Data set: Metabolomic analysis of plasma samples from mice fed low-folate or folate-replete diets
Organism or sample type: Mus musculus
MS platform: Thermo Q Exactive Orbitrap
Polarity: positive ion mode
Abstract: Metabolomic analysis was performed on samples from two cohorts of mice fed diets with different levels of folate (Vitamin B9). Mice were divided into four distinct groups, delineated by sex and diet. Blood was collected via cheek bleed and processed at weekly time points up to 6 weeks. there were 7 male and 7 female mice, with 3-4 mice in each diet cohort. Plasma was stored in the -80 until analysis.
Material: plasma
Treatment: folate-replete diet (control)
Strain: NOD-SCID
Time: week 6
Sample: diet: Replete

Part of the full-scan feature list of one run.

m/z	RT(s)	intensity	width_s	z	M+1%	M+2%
84.081	380	1.8e5	26	-	-	-
520.340	380	1.8e5	50	-	-	-
113.071	380	1.6e5	62	-	-	-
188.137	382	3.8e5	22	-	-	-
253.006	382	2.9e5	15	-	-	-
160.095	382	2.9e5	6	-	-	-
105.954	382	2.4e5	115	-	-	-
642.336	382	1.2e5	15	-	-	-
168.069	383	8.7e5	7	-	-	-
789.616	383	6.3e5	90	1	40	-
895.778	383	5.9e5	13	3	162	-
160.076	383	5.0e5	15	-	-	-
151.058	383	4.7e5	14	-	-	-
87.399	383	3.7e5	5	-	-	-
84.508	383	3.2e5	43	-	-	-
265.155	383	2.7e5	13	-	-	-
199.181	383	2.3e5	41	-	-	-
877.431	383	2.3e5	8	-	-	-
837.614	383	2.1e5	31	-	-	-
964.474	383	2.1e5	9	-	-	-
763.593	383	2.1e5	42	-	-	-
195.123	383	1.7e5	19	-	-	-
188.091	383	1.5e5	13	-	-	-
773.587	383	1.5e5	25	-	-	-
144.044	383	1.4e5	15	-	-	-
815.632	383	1.3e5	67	-	-	-
176.128	383	1.3e5	16	-	-	-
153.132	383	1.2e5	13	-	-	-
188.053	383	1.2e5	16	-	-	-
190.050	383	1.1e5	8	-	-	-
291.155	384	5.0e5	13	-	-	-
115.054	384	4.5e5	18	-	-	-
765.225	384	4.1e5	18	1	47	-
897.114	384	3.4e5	9	-	-	-
155.075	384	2.5e5	14	-	-	-
843.403	384	2.2e5	42	-	-	-
108.060	384	2.1e5	14	-	-	-
290.269	384	2.1e5	54	-	-	-
111.059	384	2.1e5	14	-	-	-
370.355	384	1.6e5	34	-	-	-
219.174	384	1.4e5	29	-	-	-
250.064	384	1.4e5	7	-	-	-
156.124	384	1.1e5	8	-	-	-
525.374	384	1.1e5	12	-	-	-
87.063	384	9.8e4	31	-	-	-
130.065	385	8.0e5	14	-	-	-
194.085	385	6.3e5	80	-	-	-
107.065	385	5.5e5	11	-	-	-
142.065	385	5.0e5	9	-	-	-
211.980	385	2.0e5	21	-	-	-
384.221	385	2.0e5	69	-	-	-
735.571	385	1.9e5	42	-	-	-
221.111	385	1.4e5	25	-	-	-
217.994	385	9.6e4	11	-	-	-
143.073	386	1.1e6	14	-	-	-
140.044	386	7.2e5	18	-	-	-
813.618	386	6.2e5	102	-	-	-
117.057	386	5.7e5	16	-	-	-
189.068	386	5.5e5	14	-	-	-
150.065	386	4.6e5	11	-	-	-
87.399	386	3.9e5	68	-	-	-
134.031	386	2.9e5	14	-	-	-
157.072	386	2.7e5	14	-	-	-
74.023	386	2.6e5	14	-	-	-
151.056	386	2.4e5	20	-	-	-
87.511	386	2.1e5	49	-	-	-
91.040	386	1.9e5	9	-	-	-
625.670	386	1.9e5	24	-	-	-
86.951	386	1.8e5	27	-	-	-
90.066	386	1.7e5	6	-	-	-
131.053	386	1.5e5	12	-	-	-
84.620	386	1.4e5	8	-	-	-
186.160	386	1.4e5	41	-	-	-
87.175	386	1.4e5	52	-	-	-
249.061	387	9.7e5	20	-	-	-
206.095	387	4.4e5	12	-	-	-
416.184	387	4.3e5	19	-	-	-
896.779	387	3.0e5	14	-	-	-
772.583	387	2.8e5	88	-	-	-
84.396	387	2.7e5	15	-	-	-
267.134	387	2.5e5	18	-	-	-
212.079	387	2.2e5	39	-	-	-
81.045	387	2.0e5	26	-	-	-
166.053	387	1.5e5	16	-	-	-
99.055	387	9.5e4	20	-	-	-
124.059	389	2.0e5	15	-	-	-
188.057	389	1.8e5	11	-	-	-
205.176	389	1.8e5	15	-	-	-
318.125	389	1.4e5	14	-	-	-
497.343	389	1.2e5	18	-	-	-
265.035	389	1.1e5	15	-	-	-
163.075	389	1.1e5	9	-	-	-
820.265	390	5.1e5	25	1	64	-
410.105	390	2.5e5	20	-	-	-
833.586	390	2.4e5	42	-	-	-
283.074	390	1.6e5	15	-	-	-
432.087	390	1.4e5	8	-	-	-
460.149	390	1.4e5	9	-	-	-
158.081	390	1.4e5	29	-	-	-
147.984	390	1.4e5	70	-	-	-
172.153	390	1.2e5	44	-	-	-
262.129	390	9.9e4	11	-	-	-
155.045	391	5.6e5	24	-	-	-
208.191	391	2.0e5	61	-	-	-
107.070	391	1.9e5	12	-	-	-
282.119	392	1.0e6	16	-	-	-
212.085	392	7.0e5	88	-	-	-
188.078	392	6.3e5	16	-	-	-
142.065	392	4.6e5	8	-	-	-
752.516	392	4.4e5	15	-	-	-
369.351	392	3.5e5	88	-	-	-
188.004	392	3.1e5	9	-	-	-
212.015	392	2.7e5	16	-	-	-
829.145	392	2.0e5	7	-	-	-
91.075	392	1.6e5	81	-	-	-
144.077	392	1.3e5	18	-	-	-
701.557	392	1.2e5	28	-	-	-
353.207	392	1.1e5	18	-	-	-
878.437	393	9.1e5	29	-	-	-
312.111	393	3.4e5	14	-	-	-
206.095	393	2.1e5	7	-	-	-
218.175	393	1.7e5	17	-	-	-
757.397	393	1.6e5	21	-	-	-
91.971	393	1.3e5	14	-	-	-
140.082	393	9.4e4	20	-	-	-
212.105	394	5.8e5	21	-	-	-
219.195	394	1.5e5	24	-	-	-
350.101	394	1.5e5	17	-	-	-
191.103	394	1.4e5	9	-	-	-
627.533	394	1.4e5	26	-	-	-
626.005	394	1.3e5	12	-	-	-
90.066	394	1.3e5	8	-	-	-
232.174	394	1.2e5	20	-	-	-
334.093	394	1.2e5	9	-	-	-
172.170	394	1.2e5	15	-	-	-
165.088	394	9.7e4	8	-	-	-
251.000	394	9.6e4	11	-	-	-
148.097	394	9.3e4	8	-	-	-
136.076	394	8.9e4	19	-	-	-
100.112	394	7.7e4	11	-	-	-
212.175	396	2.9e5	40	-	-	-
324.845	396	2.6e5	34	-	-	-
214.144	396	1.7e5	17	-	-	-
753.376	396	1.4e5	11	-	-	-
175.090	396	1.1e5	21	-	-	-
171.117	396	8.3e4	12	-	-	-
621.564	397	1.7e5	12	-	-	-
251.054	397	1.5e5	70	-	-	-
203.139	397	1.3e5	9	-	-	-
379.203	397	1.2e5	13	-	-	-
497.133	398	7.0e5	26	1	25	-
842.735	398	3.6e5	19	-	-	-
520.119	398	1.3e5	19	-	-	-
199.169	398	1.3e5	44	-	-	-
150.077	398	1.2e5	13	-	-	-
477.163	398	1.1e5	11	-	-	-
283.123	398	1.1e5	12	-	-	-
154.086	398	8.3e4	7	-	-	-
103.955	399	4.1e5	166	-	-	-
212.013	399	3.1e5	33	-	-	-
135.096	399	2.6e5	16	-	-	-
135.060	399	1.6e5	95	-	-	-
131.053	399	1.1e5	11	-	-	-
184.108	399	8.3e4	12	-	-	-
95.060	400	1.1e6	132	-	-	-
752.661	400	6.2e5	6	-	-	-
172.060	400	6.1e5	11	-	-	-
752.803	400	5.5e5	13	-	-	-
752.947	400	4.0e5	14	-	-	-
199.064	400	3.9e5	12	-	-	-
144.066	400	3.7e5	19	-	-	-
126.055	400	2.8e5	14	-	-	-
237.911	400	2.7e5	40	-	-	-
423.183	400	2.2e5	32	-	-	-
92.008	400	1.4e5	18	-	-	-
167.082	400	1.3e5	17	-	-	-
91.971	400	9.6e4	13	-	-	-
235.913	402	1.1e6	47	-	-	-
138.055	402	8.1e5	18	-	-	-
455.180	402	7.7e5	14	-	-	-
878.605	402	6.3e5	15	-	-	-
519.116	402	6.1e5	22	-	-	-
196.072	402	3.1e5	14	-	-	-
130.061	402	2.9e5	11	-	-	-
84.508	402	2.3e5	20	-	-	-
222.097	402	2.1e5	17	-	-	-
282.048	402	2.0e5	11	-	-	-
210.899	402	1.5e5	35	-	-	-
140.118	402	1.5e5	59	-	-	-
154.044	402	1.4e5	51	-	-	-
394.189	402	1.3e5	12	-	-	-
420.332	402	1.2e5	14	-	-	-
312.120	402	1.1e5	19	-	-	-
811.665	402	1.1e5	22	-	-	-
118.123	403	6.8e5	5	-	-	-
186.076	403	3.1e5	17	-	-	-
135.106	403	2.5e5	21	-	-	-
772.158	403	2.1e5	7	-	-	-
171.076	403	1.9e5	18	-	-	-
212.110	403	1.9e5	18	-	-	-
